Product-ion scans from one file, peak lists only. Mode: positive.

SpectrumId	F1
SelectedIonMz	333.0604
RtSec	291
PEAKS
peak(83.0129, 23) peak(88.8701, 14) peak(137.0237, 15)
peak(151.0397, 17) peak(165.7981, 14) peak(177.0546, 33)
peak(205.0504, 71) peak(230.0459, 100) peak(244.9080, 13)
peak(247.2832, 14)

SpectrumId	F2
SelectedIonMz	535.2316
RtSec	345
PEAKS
peak(118.1605, 55) peak(137.8199, 47) peak(149.0232, 94)
peak(151.0391, 72) peak(355.1887, 100) peak(399.2123, 59)

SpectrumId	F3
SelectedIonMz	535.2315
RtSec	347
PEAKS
peak(151.0393, 100) peak(206.2001, 68) peak(221.1968, 96)
peak(321.8070, 73) peak(414.0482, 64)

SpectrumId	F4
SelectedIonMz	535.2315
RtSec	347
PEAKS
peak(221.1865, 100) peak(241.2545, 79) peak(253.2245, 88)
peak(376.9167, 76)

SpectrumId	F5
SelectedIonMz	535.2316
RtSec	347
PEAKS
peak(54.8686, 90) peak(60.3866, 87) peak(70.2767, 84)
peak(70.2926, 100) peak(82.8345, 95) peak(84.6107, 96)
peak(94.6349, 95) peak(194.9032, 92)
